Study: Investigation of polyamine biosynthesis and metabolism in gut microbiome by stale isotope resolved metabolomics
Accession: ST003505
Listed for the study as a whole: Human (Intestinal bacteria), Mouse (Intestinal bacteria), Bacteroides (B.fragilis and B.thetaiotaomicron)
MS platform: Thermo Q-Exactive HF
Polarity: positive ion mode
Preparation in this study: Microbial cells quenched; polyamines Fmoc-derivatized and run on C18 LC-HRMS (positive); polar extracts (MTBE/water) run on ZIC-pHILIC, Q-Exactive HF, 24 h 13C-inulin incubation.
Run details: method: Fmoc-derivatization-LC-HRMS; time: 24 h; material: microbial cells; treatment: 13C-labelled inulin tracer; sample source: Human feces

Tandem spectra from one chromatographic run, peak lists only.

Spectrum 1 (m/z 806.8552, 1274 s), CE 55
mz 653.5276 intens 0.833; mz 598.1558 intens 1.000; mz 473.2818 intens 0.807; mz 382.0924 intens 0.885; mz 351.0569 intens 0.778; mz 146.0048 intens 0.755; mz 74.9568 intens 0.698; mz 62.9324 intens 0.763

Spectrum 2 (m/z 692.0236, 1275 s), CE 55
mz 504.1999 intens 1.000; mz 191.8944 intens 0.707; mz 172.1508 intens 0.793; mz 51.9564 intens 0.824

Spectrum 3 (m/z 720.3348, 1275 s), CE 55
mz 335.6445 intens 0.841; mz 281.8002 intens 0.894; mz 155.6108 intens 0.755; mz 136.5331 intens 1.000; mz 96.8784 intens 0.760; mz 93.0753 intens 0.784; mz 89.1822 intens 0.813; mz 70.3282 intens 0.711; mz 56.0895 intens 0.649; mz 55.4707 intens 0.683

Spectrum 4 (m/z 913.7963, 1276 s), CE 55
mz 770.0848 intens 0.963; mz 223.7842 intens 1.000; mz 206.4104 intens 0.958; mz 145.6994 intens 0.907; mz 110.3367 intens 0.872; mz 94.7032 intens 0.875

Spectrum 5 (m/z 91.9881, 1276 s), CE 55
mz 85.5540 intens 1.000; mz 82.0816 intens 0.768; mz 71.6268 intens 0.956; mz 69.5003 intens 0.771; mz 60.1786 intens 0.898; mz 53.7108 intens 0.785

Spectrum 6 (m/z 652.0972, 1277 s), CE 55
mz 283.7771 intens 0.922; mz 200.1735 intens 0.910; mz 171.0542 intens 1.000; mz 123.9208 intens 0.842; mz 53.9917 intens 0.748

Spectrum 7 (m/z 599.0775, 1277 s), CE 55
mz 440.3679 intens 0.840; mz 398.4294 intens 0.857; mz 318.6730 intens 1.000; mz 66.9289 intens 0.892

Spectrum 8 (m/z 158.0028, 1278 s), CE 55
mz 129.0021 intens 0.819; mz 99.0788 intens 0.914; mz 81.0180 intens 1.000; mz 67.9771 intens 0.846

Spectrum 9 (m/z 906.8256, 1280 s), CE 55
mz 385.6942 intens 0.875; mz 281.0806 intens 1.000; mz 216.8463 intens 0.856; mz 215.9919 intens 0.843; mz 64.0231 intens 0.702; mz 63.9862 intens 0.708

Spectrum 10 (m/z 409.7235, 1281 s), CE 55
mz 400.8985 intens 1.000; mz 314.2637 intens 0.875; mz 234.9390 intens 0.741; mz 152.9764 intens 0.849; mz 97.0714 intens 0.799; mz 72.0520 intens 0.708; mz 59.0674 intens 0.715

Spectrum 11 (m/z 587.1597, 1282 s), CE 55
mz 323.0979 intens 0.929; mz 211.5662 intens 0.868; mz 186.5041 intens 0.816; mz 130.8884 intens 1.000; mz 115.5304 intens 0.854; mz 75.2246 intens 0.750; mz 74.1677 intens 0.753; mz 65.6897 intens 0.855; mz 64.8688 intens 0.869; mz 56.9966 intens 0.618; mz 51.4344 intens 0.711

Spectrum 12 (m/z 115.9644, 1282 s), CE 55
mz 115.9642 intens 0.048; mz 97.0079 intens 1.000; mz 93.0370 intens 0.606; mz 92.9485 intens 0.108; mz 88.0760 intens 0.025; mz 78.9976 intens 0.219; mz 75.9258 intens 0.099; mz 75.0267 intens 0.307; mz 74.9381 intens 0.422; mz 73.9304 intens 0.131; mz 62.9905 intens 0.032; mz 60.9872 intens 0.064; mz 59.9310 intens 0.061; mz 59.0500 intens 0.036; mz 57.9356 intens 0.144; mz 55.0551 intens 0.102

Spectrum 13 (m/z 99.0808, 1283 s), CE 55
mz 89.5576 intens 1.000; mz 68.9942 intens 0.911; mz 61.6593 intens 0.765; mz 57.5677 intens 0.810; mz 55.9193 intens 0.880

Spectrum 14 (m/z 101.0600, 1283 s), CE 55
mz 59.1822 intens 1.000; mz 52.5025 intens 0.951

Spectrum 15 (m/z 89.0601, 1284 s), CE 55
mz 75.0328 intens 1.000; mz 64.5940 intens 0.890; mz 57.9491 intens 0.828

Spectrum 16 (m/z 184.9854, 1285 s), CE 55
mz 168.2122 intens 0.909; mz 162.7723 intens 0.905; mz 133.7678 intens 0.985; mz 95.9821 intens 0.775; mz 93.6853 intens 0.763; mz 84.7916 intens 0.820; mz 78.5569 intens 0.733; mz 70.5607 intens 0.729; mz 66.3125 intens 0.743; mz 61.8583 intens 0.719; mz 59.5646 intens 1.000; mz 56.6840 intens 0.810; mz 55.7291 intens 0.821; mz 53.0451 intens 0.642

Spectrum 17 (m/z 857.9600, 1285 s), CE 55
mz 732.1753 intens 0.936; mz 679.7882 intens 0.933; mz 533.3187 intens 1.000; mz 374.6630 intens 0.879; mz 195.8917 intens 0.835; mz 133.8339 intens 0.817; mz 80.0666 intens 0.792

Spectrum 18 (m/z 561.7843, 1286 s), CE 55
mz 271.2897 intens 1.000; mz 85.0896 intens 0.656; mz 54.0066 intens 0.630; mz 50.9794 intens 0.699

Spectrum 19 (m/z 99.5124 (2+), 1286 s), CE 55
mz 97.0098 intens 0.022; mz 82.0737 intens 0.093; mz 81.0704 intens 1.000; mz 80.0582 intens 0.022; mz 79.0548 intens 0.254; mz 57.9357 intens 0.047; mz 57.0343 intens 0.051; mz 55.0551 intens 0.182; mz 53.0394 intens 0.027

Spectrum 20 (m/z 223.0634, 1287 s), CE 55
mz 214.9859 intens 0.069; mz 210.0120 intens 0.145; mz 209.0111 intens 1.000; mz 207.0320 intens 0.071; mz 196.9753 intens 0.046; mz 178.9709 intens 0.517; mz 169.0347 intens 0.184; mz 166.9712 intens 0.123; mz 155.9742 intens 0.169; mz 150.9758 intens 0.076; mz 134.9806 intens 0.046; mz 132.9583 intens 0.044; mz 102.9478 intens 0.047; mz 93.0702 intens 0.148; mz 91.0580 intens 0.587; mz 73.0474 intens 0.498; mz 61.0111 intens 0.052; mz 55.9352 intens 0.133

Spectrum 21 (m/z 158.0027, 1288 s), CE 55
mz 153.9554 intens 0.032; mz 146.9612 intens 0.051; mz 135.9450 intens 0.042; mz 128.9507 intens 0.098; mz 125.9609 intens 0.041; mz 125.0025 intens 0.513; mz 120.0236 intens 0.037; mz 107.9505 intens 0.053; mz 106.9921 intens 0.235; mz 97.0079 intens 1.000; mz 90.9481 intens 0.081; mz 89.9403 intens 0.034; mz 78.9976 intens 0.344; mz 72.9377 intens 0.200; mz 71.9300 intens 0.061; mz 60.9873 intens 0.037; mz 55.9352 intens 0.441

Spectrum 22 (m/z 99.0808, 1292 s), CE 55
mz 92.3605 intens 0.972; mz 87.1829 intens 1.000; mz 75.8380 intens 0.963; mz 72.2484 intens 0.923; mz 54.1718 intens 0.984; mz 50.7288 intens 0.786

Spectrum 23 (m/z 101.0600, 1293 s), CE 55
mz 55.1489 intens 1.000; mz 50.6425 intens 0.971

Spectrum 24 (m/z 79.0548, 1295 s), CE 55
mz 79.0548 intens 1.000; mz 77.0392 intens 0.042; mz 74.9382 intens 0.008; mz 63.9985 intens 0.039; mz 61.0115 intens 0.011; mz 57.9356 intens 0.007; mz 55.0187 intens 0.016; mz 54.0428 intens 0.009; mz 53.0394 intens 0.311; mz 51.0238 intens 0.038; mz 50.0160 intens 0.008

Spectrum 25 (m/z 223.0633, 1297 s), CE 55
mz 214.9855 intens 0.108; mz 209.0109 intens 0.330; mz 207.0311 intens 0.173; mz 190.9980 intens 0.056; mz 178.9709 intens 0.081; mz 177.9559 intens 0.050; mz 171.0138 intens 0.047; mz 169.0345 intens 0.162; mz 155.9744 intens 0.107; mz 132.9586 intens 0.076; mz 114.0735 intens 0.104; mz 93.0703 intens 0.131; mz 93.0370 intens 0.076; mz 92.0566 intens 0.044; mz 91.0578 intens 1.000; mz 79.0214 intens 0.054; mz 73.0474 intens 0.215; mz 55.9352 intens 0.095

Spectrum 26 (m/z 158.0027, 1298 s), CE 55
mz 148.0181 intens 0.058; mz 146.9610 intens 0.050; mz 130.0077 intens 0.037; mz 128.9505 intens 0.049; mz 125.9609 intens 0.051; mz 125.0024 intens 0.413; mz 120.0236 intens 0.125; mz 113.9637 intens 0.023; mz 111.0233 intens 0.033; mz 108.9583 intens 0.045; mz 107.9505 intens 0.028; mz 106.9921 intens 0.151; mz 97.0079 intens 1.000; mz 90.9481 intens 0.095; mz 78.9975 intens 0.124; mz 72.9377 intens 0.089; mz 71.9299 intens 0.032; mz 55.9352 intens 0.322

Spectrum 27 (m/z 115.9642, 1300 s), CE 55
mz 115.9642 intens 0.052; mz 110.9587 intens 0.037; mz 97.0079 intens 0.882; mz 94.0359 intens 0.038; mz 93.0370 intens 1.000; mz 92.9485 intens 0.245; mz 81.0008 intens 0.068; mz 78.9976 intens 0.143; mz 75.9257 intens 0.184; mz 75.0267 intens 0.361; mz 74.9382 intens 0.578; mz 73.9303 intens 0.209; mz 62.9904 intens 0.064; mz 60.9873 intens 0.031; mz 59.9310 intens 0.098; mz 59.0500 intens 0.054; mz 57.9356 intens 0.294; mz 55.0551 intens 0.122

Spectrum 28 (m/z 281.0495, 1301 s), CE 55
mz 227.5663 intens 0.975; mz 121.4163 intens 1.000; mz 83.1777 intens 0.788; mz 70.6882 intens 0.886; mz 67.3473 intens 0.696; mz 61.1777 intens 0.798; mz 60.6948 intens 0.849; mz 56.1621 intens 0.688; mz 55.7875 intens 0.736; mz 53.0255 intens 0.733; mz 52.9880 intens 0.610; mz 50.0472 intens 0.604

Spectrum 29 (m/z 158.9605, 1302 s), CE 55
mz 121.2511 intens 0.870; mz 117.1598 intens 1.000; mz 97.9462 intens 0.822; mz 82.8627 intens 0.866; mz 72.5770 intens 0.865; mz 71.5631 intens 0.790; mz 65.9819 intens 0.806; mz 64.5964 intens 0.920; mz 61.1667 intens 0.834; mz 59.8060 intens 0.794; mz 57.2876 intens 0.833; mz 56.3485 intens 0.821

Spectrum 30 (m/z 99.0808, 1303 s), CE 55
mz 86.8636 intens 0.887; mz 76.6168 intens 0.802; mz 65.8191 intens 1.000; mz 64.8434 intens 0.788; mz 57.7728 intens 0.815; mz 50.7441 intens 0.732

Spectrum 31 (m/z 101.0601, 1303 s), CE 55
mz 78.3077 intens 0.951; mz 59.5136 intens 1.000; mz 59.1754 intens 0.961

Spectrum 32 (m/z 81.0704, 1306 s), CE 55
mz 61.6063 intens 1.000; mz 59.2528 intens 0.970; mz 58.1614 intens 0.824; mz 55.8200 intens 0.959

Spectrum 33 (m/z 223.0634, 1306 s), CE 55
mz 214.9854 intens 0.122; mz 210.0109 intens 0.039; mz 209.0108 intens 0.358; mz 207.0309 intens 0.170; mz 190.9985 intens 0.073; mz 171.0135 intens 0.042; mz 169.0343 intens 0.178; mz 155.9742 intens 0.039; mz 151.0237 intens 0.039; mz 114.0733 intens 0.109; mz 93.0702 intens 0.044; mz 93.0369 intens 0.082; mz 92.0564 intens 0.040; mz 91.0578 intens 1.000; mz 81.0007 intens 0.037; mz 79.0214 intens 0.047; mz 73.0473 intens 0.199; mz 55.9352 intens 0.047

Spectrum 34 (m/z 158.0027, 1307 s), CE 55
mz 153.9557 intens 0.036; mz 146.9612 intens 0.078; mz 135.9456 intens 0.054; mz 128.9505 intens 0.124; mz 125.9610 intens 0.046; mz 125.0025 intens 0.411; mz 113.9633 intens 0.034; mz 107.9507 intens 0.066; mz 106.9921 intens 0.180; mz 97.0079 intens 1.000; mz 90.9480 intens 0.154; mz 89.9402 intens 0.062; mz 88.9688 intens 0.034; mz 78.9975 intens 0.339; mz 72.9377 intens 0.367; mz 71.9300 intens 0.082; mz 60.9873 intens 0.029; mz 55.9352 intens 0.736

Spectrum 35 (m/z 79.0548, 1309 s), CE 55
mz 72.6009 intens 1.000

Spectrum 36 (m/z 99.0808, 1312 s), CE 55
mz 58.8901 intens 1.000; mz 53.4031 intens 0.938; mz 51.9844 intens 0.965

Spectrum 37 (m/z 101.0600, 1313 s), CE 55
mz 93.1038 intens 1.000; mz 84.7633 intens 0.993; mz 57.1519 intens 0.802

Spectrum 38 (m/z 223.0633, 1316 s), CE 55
mz 101.9940 intens 1.000; mz 101.9316 intens 0.960; mz 75.1627 intens 0.828; mz 66.1808 intens 0.915; mz 62.3474 intens 0.883

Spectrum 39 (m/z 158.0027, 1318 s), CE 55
mz 153.9556 intens 0.055; mz 146.9612 intens 0.112; mz 135.9451 intens 0.091; mz 128.9507 intens 0.217; mz 125.9610 intens 0.079; mz 125.0026 intens 0.480; mz 120.0236 intens 0.048; mz 107.9507 intens 0.101; mz 106.9920 intens 0.192; mz 97.0080 intens 0.961; mz 95.0496 intens 0.046; mz 90.9480 intens 0.166; mz 89.9404 intens 0.070; mz 88.9688 intens 0.046; mz 78.9976 intens 0.245; mz 72.9378 intens 0.436; mz 71.9299 intens 0.124; mz 55.9352 intens 1.000

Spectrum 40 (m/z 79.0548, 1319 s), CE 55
mz 74.8450 intens 0.943; mz 64.0770 intens 0.968; mz 60.8311 intens 0.845; mz 59.6021 intens 1.000

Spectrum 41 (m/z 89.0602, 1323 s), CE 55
mz 80.2278 intens 0.961; mz 73.1623 intens 1.000; mz 70.4220 intens 0.804; mz 65.2570 intens 0.834; mz 53.0879 intens 0.784

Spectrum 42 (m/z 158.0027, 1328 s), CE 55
mz 153.9557 intens 0.041; mz 146.9610 intens 0.088; mz 135.9452 intens 0.080; mz 128.9507 intens 0.185; mz 125.9610 intens 0.065; mz 125.0025 intens 0.425; mz 113.9638 intens 0.047; mz 107.9505 intens 0.067; mz 106.9921 intens 0.207; mz 97.0079 intens 1.000; mz 90.9481 intens 0.162; mz 89.9403 intens 0.064; mz 88.9689 intens 0.047; mz 78.9976 intens 0.344; mz 72.9378 intens 0.417; mz 71.9300 intens 0.115; mz 60.9872 intens 0.028; mz 55.9352 intens 0.809

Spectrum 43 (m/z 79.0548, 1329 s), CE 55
mz 79.0548 intens 1.000; mz 77.0392 intens 0.044; mz 63.9985 intens 0.015; mz 55.0187 intens 0.016; mz 54.0428 intens 0.010; mz 53.0395 intens 0.339; mz 51.0238 intens 0.045; mz 50.0160 intens 0.012

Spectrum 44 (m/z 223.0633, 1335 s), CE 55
mz 214.9854 intens 0.159; mz 209.0109 intens 0.161; mz 207.0312 intens 0.075; mz 196.9751 intens 0.033; mz 190.9993 intens 0.052; mz 171.0136 intens 0.064; mz 169.0343 intens 0.238; mz 151.0239 intens 0.037; mz 114.0732 intens 0.048; mz 93.0371 intens 0.084; mz 92.0571 intens 0.033; mz 91.0578 intens 1.000; mz 81.0007 intens 0.045; mz 79.0216 intens 0.065; mz 73.0474 intens 0.171; mz 62.9905 intens 0.040

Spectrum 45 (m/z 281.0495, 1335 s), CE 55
mz 272.1833 intens 1.000; mz 240.6819 intens 0.936; mz 199.0532 intens 0.922; mz 182.8389 intens 0.883; mz 88.7699 intens 0.933; mz 79.7018 intens 0.995; mz 60.2075 intens 0.816; mz 54.5130 intens 0.723; mz 51.3531 intens 0.772

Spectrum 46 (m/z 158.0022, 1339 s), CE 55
mz 154.3005 intens 0.896; mz 103.4381 intens 0.854; mz 87.7414 intens 0.808; mz 79.5726 intens 0.879; mz 76.8549 intens 0.806; mz 74.0667 intens 0.935; mz 73.1630 intens 0.949; mz 68.2624 intens 1.000; mz 65.0643 intens 0.736; mz 64.9062 intens 0.738; mz 64.8206 intens 0.693; mz 62.7896 intens 0.706; mz 60.5266 intens 0.721

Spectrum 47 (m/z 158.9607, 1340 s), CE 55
mz 63.1522 intens 1.000; mz 57.6747 intens 0.775

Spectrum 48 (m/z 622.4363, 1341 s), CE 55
mz 333.8086 intens 1.000; mz 327.1145 intens 0.964; mz 297.8292 intens 0.925; mz 280.1472 intens 0.966; mz 221.1868 intens 0.896; mz 79.0312 intens 0.767

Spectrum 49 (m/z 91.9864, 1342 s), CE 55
mz 85.2234 intens 1.000; mz 78.5257 intens 0.781; mz 75.0906 intens 0.804; mz 57.2093 intens 0.812; mz 51.9727 intens 0.764; mz 50.6058 intens 0.964

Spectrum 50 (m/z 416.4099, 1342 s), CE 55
mz 279.9743 intens 0.935; mz 218.8067 intens 0.908; mz 216.0497 intens 0.919; mz 77.0496 intens 1.000; mz 60.9072 intens 0.815; mz 60.8979 intens 0.944

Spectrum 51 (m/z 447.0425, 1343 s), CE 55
mz 270.1415 intens 0.924; mz 236.1892 intens 1.000; mz 220.2566 intens 0.786; mz 55.9521 intens 0.717; mz 55.8978 intens 0.732; mz 50.9798 intens 0.696

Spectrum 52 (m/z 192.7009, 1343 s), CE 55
mz 184.7565 intens 0.972; mz 161.0854 intens 0.914; mz 155.4107 intens 1.000; mz 59.3843 intens 0.823

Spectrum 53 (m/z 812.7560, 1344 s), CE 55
mz 578.8670 intens 0.951; mz 217.2429 intens 1.000; mz 98.0100 intens 0.928; mz 87.8749 intens 0.807

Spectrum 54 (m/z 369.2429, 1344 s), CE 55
mz 244.8461 intens 0.937; mz 178.8093 intens 0.902; mz 148.5237 intens 0.866; mz 134.5742 intens 1.000; mz 69.7635 intens 0.820; mz 68.9735 intens 0.834; mz 56.6216 intens 0.866; mz 53.0999 intens 0.867

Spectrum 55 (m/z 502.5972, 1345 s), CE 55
mz 381.6917 intens 0.897; mz 343.3482 intens 1.000; mz 257.0127 intens 0.849; mz 64.0892 intens 0.703; mz 63.8961 intens 0.854

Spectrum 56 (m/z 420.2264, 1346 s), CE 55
mz 358.3144 intens 1.000; mz 172.7172 intens 0.807; mz 163.9727 intens 0.939; mz 120.0033 intens 0.823; mz 109.8216 intens 0.821; mz 102.4457 intens 0.843; mz 71.7824 intens 0.847; mz 51.7564 intens 0.708

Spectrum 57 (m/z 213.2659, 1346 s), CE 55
mz 136.1713 intens 0.950; mz 135.0706 intens 0.966; mz 73.9229 intens 1.000; mz 71.9285 intens 0.927

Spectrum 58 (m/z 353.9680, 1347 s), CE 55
mz 156.7682 intens 0.870; mz 137.0341 intens 1.000; mz 129.1944 intens 0.829; mz 128.5112 intens 0.944; mz 89.8527 intens 0.948; mz 74.2742 intens 0.978; mz 63.9988 intens 0.864

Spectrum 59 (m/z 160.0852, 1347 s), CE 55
mz 142.0122 intens 0.869; mz 130.0795 intens 1.000; mz 71.5051 intens 0.716; mz 61.0380 intens 0.762

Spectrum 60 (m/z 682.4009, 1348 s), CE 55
mz 566.5974 intens 1.000; mz 188.1021 intens 0.888; mz 72.9275 intens 0.760; mz 62.0890 intens 0.875; mz 61.9098 intens 0.725
